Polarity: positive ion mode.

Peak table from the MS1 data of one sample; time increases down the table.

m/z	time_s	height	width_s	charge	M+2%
199.941	113	1.3e1	5	-	-
241.157	114	3.4e1	8	-	-
217.952	114	2.8e1	3	-	-
322.080	114	1.2e1	4	-	-
430.167	115	3.1e1	4	-	-
141.014	116	1.2e1	4	-	-
128.955	116	3.5e1	18	-	-
130.970	117	3.1e1	29	-	-
121.070	119	1.2e1	4	-	-
114.971	119	1.0e1	3	-	-
241.162	120	2.9e1	3	-	-
307.082	120	1.9e1	5	-	-
112.966	120	1.0e1	3	-	-
649.218	120	1.7e1	3	-	-
141.963	121	4.9e1	14	-	-
111.024	121	1.0e1	3	-	-
116.073	121	1.8e1	7	-	-
133.109	123	3.1e1	3	-	-
137.048	123	2.2e1	2	-	-
139.026	124	1.1e1	7	-	-
143.122	125	1.0e1	4	-	-
186.965	125	2.4e1	4	-	-
112.960	125	1.2e1	18	-	-
346.117	126	5.1e1	4	-	-
117.936	126	9.5e0	6	-	-
141.962	129	5.0e1	47	-	-
236.947	130	1.0e1	5	-	-
111.018	131	1.4e1	4	-	-
112.956	131	1.1e1	5	-	-
115.968	132	1.2e1	15	-	-
130.017	132	1.1e1	4	-	-
111.022	133	1.5e1	7	-	-
145.935	133	1.5e1	14	-	-
113.965	134	5.1e1	8	-	-
145.939	135	1.6e1	9	-	-
111.019	137	2.2e1	3	-	-
186.959	138	2.3e1	4	-	-
139.033	138	1.2e1	4	-	-
158.005	139	2.5e1	5	-	-
143.960	140	9.1e0	4	-	-
217.160	144	2.5e1	3	-	-
186.961	144	2.5e1	7	-	-
350.094	144	2.5e1	2	-	-
156.968	145	9.1e0	4	-	-
114.972	147	1.4e1	18	-	-
186.963	148	2.7e1	3	-	-
145.932	148	1.5e1	7	-	-
116.071	150	1.7e1	4	-	-
158.007	152	2.8e1	21	-	-
112.957	152	1.0e1	4	-	-
103.054	152	1.6e1	3	-	-
131.052	153	3.0e1	4	-	-
149.065	153	1.9e1	2	-	-
145.934	153	1.1e1	3	-	-
121.089	154	3.2e1	4	-	-
159.968	154	1.0e1	6	-	-
139.028	154	1.0e1	4	-	-
434.159	156	3.0e1	4	-	-
113.966	157	5.4e1	66	-	-
117.940	158	1.1e1	7	-	-
130.012	158	1.1e1	6	-	-
203.141	159	3.3e1	2	-	-
155.039	159	2.8e1	2	-	-
195.130	159	2.2e1	3	-	-
114.970	159	1.9e1	6	-	-
217.110	159	1.2e1	3	-	-
110.018	159	1.0e1	9	-	-
369.998	160	3.7e1	4	-	-
115.963	160	9.1e0	4	-	-
433.198	161	9.1e0	4	-	-
139.033	162	1.1e1	6	-	-
128.954	163	4.5e1	31	-	-
246.148	165	1.4e1	4	-	-
145.934	166	1.6e1	11	-	-
100.511	166	1.0e1	3	-	-
243.137	166	1.2e1	4	-	-
102.019	167	1.0e1	6	-	-
111.023	167	2.2e1	25	-	-
110.018	170	1.0e1	5	-	-
233.150	170	2.7e1	3	-	-
248.159	170	1.6e1	2	-	-
112.961	173	9.1e0	4	-	-
189.131	173	1.3e1	3	-	-
112.013	173	1.3e1	4	-	-
102.013	173	1.2e1	12	-	-
126.964	173	1.1e1	4	-	-
130.016	174	9.1e0	5	-	-
158.008	176	2.7e1	14	-	-
111.020	177	1.8e1	5	-	-
186.963	178	3.1e1	7	-	-
115.968	178	1.1e1	18	-	-
235.063	178	2.0e1	3	-	-
359.227	178	1.0e1	5	-	-
112.019	179	9.5e0	8	-	-
102.014	181	1.8e1	5	-	-
169.987	181	1.0e1	6	-	-
159.966	181	9.1e0	8	-	-
143.960	181	9.1e0	2	-	-
112.016	182	1.3e1	5	-	-
112.962	183	1.2e1	3	-	-
111.982	184	1.2e1	6	-	-
117.937	184	1.0e1	10	-	-
159.969	184	9.1e0	7	-	-
235.149	186	4.4e1	3	-	-
229.158	186	3.1e1	4	-	-
145.934	186	1.6e1	5	-	-
102.014	189	1.0e1	5	-	-
139.027	190	1.0e1	5	-	-
209.099	191	1.3e1	4	-	-
111.983	193	1.5e1	4	-	-
442.025	193	1.4e1	2	-	-
353.091	193	3.3e1	3	-	-
207.074	193	2.2e1	4	-	-
307.172	194	4.5e1	4	-	-
267.143	194	2.6e1	3	-	-
411.093	194	2.4e1	2	-	-
113.065	194	1.1e1	3	-	-
111.022	194	3.1e1	27	-	-
112.016	194	1.1e1	5	-	-
743.221	194	1.1e1	3	-	-
156.974	195	9.1e0	5	-	-
186.957	196	2.5e1	7	-	-
117.941	196	1.0e1	3	-	-
158.005	197	2.9e1	13	-	-
102.015	197	9.1e0	6	-	-
359.230	198	5.2e1	3	1	-
130.013	198	9.1e0	9	-	-
100.509	199	9.1e0	17	-	-
114.971	201	1.0e1	5	-	-
110.020	201	1.2e1	15	-	-
156.969	202	1.1e1	10	-	-
145.931	202	1.1e1	9	-	-
102.016	202	1.0e1	5	-	-
128.954	203	5.0e1	30	-	-
169.978	204	9.1e0	3	-	-
130.014	205	1.4e1	9	-	-
115.964	206	1.2e1	5	-	-
114.975	207	1.6e1	15	-	-
158.010	207	2.4e1	4	-	-
111.987	208	1.4e1	4	-	-
100.510	210	1.0e1	5	-	-
159.971	210	9.1e0	5	-	-
117.937	210	1.2e1	6	-	-
611.164	211	4.3e1	3	-	-
115.967	211	1.0e1	4	-	-
158.005	211	3.1e1	4	-	-
259.113	212	1.4e1	7	-	-
112.018	212	1.4e1	8	-	-
154.995	212	1.3e1	7	-	-
102.013	212	1.2e1	8	-	-
127.077	213	2.3e1	2	-	-
117.095	214	1.8e1	3	-	-
169.983	214	1.0e1	7	-	-
128.954	214	4.3e1	20	-	-
102.018	215	1.2e1	9	-	-
377.180	215	1.1e1	5	-	-
111.981	215	1.8e1	5	-	-
597.154	216	2.5e1	4	-	-
607.597	216	4.6e1	3	2	-
680.070	216	2.6e1	2	-	-
130.162	218	1.8e1	4	-	-
682.080	218	9.1e0	3	-	-
438.178	218	2.7e1	5	-	-
159.973	218	9.1e0	4	-	-
130.969	220	5.0e1	39	-	-
154.991	220	1.0e1	2	-	-
727.217	220	1.7e1	4	-	-
444.225	220	1.4e1	3	-	-
147.050	222	1.5e1	3	-	-
159.967	222	1.4e1	7	-	-
402.176	222	1.0e1	5	-	-
112.017	223	2.0e1	5	-	-
236.943	223	1.0e1	3	-	-
112.961	223	1.5e1	6	-	-
621.210	223	9.1e0	3	-	-
111.987	224	1.5e1	3	-	-
102.018	224	9.1e0	6	-	-
727.203	224	9.1e0	4	-	-
186.957	225	2.8e1	10	-	-
115.966	225	1.2e1	10	-	-
141.963	226	3.1e1	26	-	-
112.014	226	9.1e0	5	-	-
925.135	227	1.2e1	4	-	-
607.604	228	5.3e1	5	-	-
634.067	228	5.0e1	6	-	-
635.068	228	4.1e1	2	-	-
681.081	228	3.9e1	6	-	-
608.613	228	3.8e1	6	2	-
924.628	228	2.3e1	6	-	-
619.107	228	2.2e1	5	-	-
598.146	228	1.9e1	5	-	-
339.052	228	1.7e1	6	-	-
597.151	228	4.4e1	6	-	-
1163.318	228	2.9e1	3	-	-
629.154	228	1.2e1	5	-	-
288.025	228	1.2e1	3	-	-
547.580	228	1.0e1	4	-	-
1218.241	228	9.1e0	4	-	-
318.037	229	2.4e1	3	-	-
1185.263	229	1.4e1	5	-	-
317.527	229	1.3e1	4	-	-
112.018	230	1.3e1	7	-	-
635.081	231	3.6e1	4	-	-
727.208	231	2.9e1	4	-	-
408.181	231	3.1e1	2	1	-
1163.285	231	2.1e1	3	-	-
111.988	231	1.5e1	4	-	-
1184.267	231	9.1e0	5	-	-
600.109	232	3.0e1	4	2	-
422.165	232	1.7e1	3	-	-
601.618	232	9.1e0	4	-	-
1145.297	233	3.9e1	2	-	-
599.606	233	1.9e1	3	-	-
591.604	233	1.3e1	3	-	-
587.145	233	3.2e1	3	-	-
618.065	233	2.9e1	3	-	-
330.555	233	1.2e1	3	-	-
341.136	233	1.1e1	4	-	-
1183.259	234	2.4e1	5	-	-
665.088	235	4.9e1	3	-	-
643.153	235	4.8e1	3	-	-
102.014	235	9.1e0	4	-	-
1274.216	236	1.9e1	2	-	-
349.138	236	1.2e1	8	-	-
757.218	237	2.5e1	4	1	-
179.074	237	1.4e1	2	-	-
130.011	237	1.2e1	17	-	-
110.018	238	1.7e1	9	-	-
112.016	238	1.2e1	4	-	-
115.968	239	1.2e1	6	-	-
207.144	241	1.7e1	3	-	-
442.129	241	1.2e1	5	-	-
141.965	241	3.0e1	10	-	-
186.962	241	2.8e1	9	-	-
154.989	241	1.3e1	3	-	-
112.959	241	1.2e1	4	-	-
355.070	241	1.0e1	6	-	-
652.813	242	3.9e1	3	-	-
159.972	242	1.1e1	5	-	-
661.312	243	1.1e1	4	-	-
415.258	243	1.0e1	4	-	-
139.023	243	1.0e1	4	-	-
432.273	243	2.0e1	4	-	-
636.083	243	1.0e1	3	-	-
664.072	244	5.4e1	3	-	-
1185.223	244	3.1e1	3	-	-
445.112	244	2.7e1	4	-	-
330.554	244	2.3e1	4	-	-
588.138	244	2.3e1	4	-	-
603.109	244	2.2e1	3	-	-
310.037	244	2.2e1	4	-	-
708.076	244	1.5e1	4	-	-
619.070	244	4.2e1	3	-	-
660.100	244	1.4e1	4	-	-
728.211	245	2.4e1	4	-	-
580.151	245	1.2e1	4	-	-
727.216	245	5.4e1	4	-	-
581.164	245	2.3e1	6	-	-
422.068	245	1.7e1	3	-	-
731.061	246	5.4e1	2	-	-
194.513	246	1.1e1	3	-	-
141.959	247	2.8e1	7	-	-
471.091	247	1.2e1	3	-	-
171.993	247	9.5e0	3	-	-
130.010	247	1.0e1	10	-	-
154.996	248	1.0e1	6	-	-
774.202	249	2.5e1	2	-	-
567.776	249	2.2e1	2	-	-
619.076	250	5.3e1	2	-	-
592.116	250	3.6e1	4	-	-
592.605	250	2.2e1	4	-	-
1130.309	250	2.2e1	2	-	-
618.565	250	2.0e1	3	-	-
603.107	250	1.7e1	4	-	-
112.017	250	1.6e1	5	-	-
331.553	250	1.5e1	3	-	-
901.135	250	1.1e1	2	-	-
330.554	250	2.2e1	6	-	-
665.090	250	2.1e1	4	-	-
564.671	250	1.9e1	3	-	-
111.985	250	1.5e1	6	-	-
664.066	251	3.1e1	5	-	-
310.038	251	2.4e1	4	-	-
303.149	251	1.9e1	4	-	-
551.133	251	1.9e1	3	-	-
564.166	251	1.2e1	4	-	-
581.166	251	9.1e0	5	-	-
181.053	252	3.4e1	3	-	-
145.931	252	1.2e1	5	-	-
114.972	252	1.0e1	7	-	-
577.162	253	1.7e1	3	-	-
112.958	253	1.1e1	5	-	-
130.016	253	1.0e1	4	-	-
141.962	253	3.1e1	14	-	-
186.961	254	2.8e1	7	-	-
158.006	254	2.7e1	19	-	-
139.028	255	9.1e0	3	-	-
111.988	255	1.6e1	5	-	-
610.280	255	1.0e1	4	-	-
611.158	256	2.8e1	11	-	-
112.963	256	1.2e1	6	-	-
581.145	256	1.0e1	5	-	-
159.969	256	1.5e1	6	-	-
599.720	257	1.4e1	3	-	-
618.152	257	2.3e1	3	-	-
648.580	257	2.1e1	5	-	-
633.117	257	2.1e1	4	-	-
1190.327	257	9.1e0	4	-	-
611.171	258	2.2e1	5	-	-
112.957	259	9.1e0	2	-	-
158.009	259	2.3e1	6	-	-
169.981	260	1.1e1	15	-	-
815.228	261	3.3e1	3	-	-
186.965	261	2.9e1	6	-	-
577.144	261	1.4e1	5	-	-
115.965	261	1.3e1	6	-	-
141.963	262	3.0e1	11	-	-
100.510	262	1.0e1	3	-	-
105.036	263	4.6e1	4	-	-
169.981	263	1.1e1	15	-	-
597.177	264	2.7e1	2	-	-
112.019	264	1.4e1	11	-	-
112.960	264	1.1e1	4	-	-
154.996	264	9.1e0	9	-	-
340.053	265	3.2e1	3	-	-
840.116	265	1.3e1	3	-	-
1306.275	265	1.7e1	4	-	-
657.176	266	2.7e1	3	-	-
219.108	266	2.4e1	3	-	-
990.680	266	1.6e1	2	-	-
139.024	266	1.1e1	4	-	-
339.068	268	1.0e1	7	-	-
112.018	269	1.5e1	5	-	-
613.179	269	1.4e1	2	-	-
114.974	269	1.4e1	8	-	-
737.418	269	1.1e1	5	-	-
737.072	270	1.4e1	4	-	-
736.755	270	1.0e1	4	-	-
117.938	270	9.8e0	4	-	-
111.022	271	3.5e1	26	-	-
358.302	271	1.3e1	2	-	-
653.132	271	4.3e1	3	-	-
186.959	271	3.3e1	5	-	-
102.015	271	1.2e1	12	-	-
577.153	272	1.9e1	10	-	-
682.147	272	1.8e1	3	-	-
319.086	272	5.4e1	3	-	-
565.156	272	4.6e1	4	-	-
596.174	273	5.1e1	5	-	-
112.015	273	1.6e1	13	-	-
110.020	273	1.4e1	13	-	-
145.934	273	1.4e1	9	-	-
415.105	273	1.0e1	3	-	-
609.184	275	5.3e1	2	-	-
158.005	275	2.6e1	4	-	-
100.509	275	9.1e0	10	-	-
158.009	276	2.8e1	6	-	-
112.960	276	1.0e1	10	-	-
356.229	277	2.0e1	3	-	-
143.043	277	9.1e0	5	-	-
370.248	277	5.4e1	4	-	-
145.929	277	1.3e1	4	-	-
342.217	278	2.0e1	4	-	-
169.978	278	9.1e0	5	-	-
111.988	279	2.3e1	5	-	-
341.136	279	4.5e1	3	-	-
171.998	279	1.3e1	5	-	-
757.203	280	3.7e1	4	-	-
596.166	280	1.9e1	4	-	-
112.018	280	1.6e1	2	-	-
110.019	280	1.3e1	13	-	-
137.062	280	1.2e1	4	-	-
609.187	281	4.7e1	3	-	-
787.210	281	3.3e1	4	-	-
577.150	281	2.7e1	7	-	-
577.161	281	3.3e1	6	-	-
565.171	281	2.0e1	3	-	-
114.975	281	1.2e1	4	-	-
156.973	281	9.1e0	4	-	-
158.004	282	2.1e1	3	-	-
102.015	282	1.5e1	4	-	-
139.991	283	1.1e1	4	-	-
448.098	284	4.4e1	3	-	-
655.190	284	3.9e1	3	-	-
625.187	285	2.4e1	3	-	-
158.008	285	2.3e1	10	-	-
111.984	285	1.7e1	10	-	-
544.067	285	1.4e1	3	-	-
112.958	286	1.2e1	7	-	-
102.013	287	1.0e1	3	-	-
111.020	288	4.4e1	21	-	-
130.011	288	1.5e1	12	-	-
578.180	288	1.1e1	3	-	-
595.173	289	3.5e1	8	-	-
112.019	289	1.7e1	9	-	-
186.962	290	3.9e1	21	-	-
207.070	290	1.2e1	4	-	-
579.165	290	9.3e0	4	-	-
1654.366	291	3.8e1	3	-	-
147.050	291	2.2e1	4	-	-
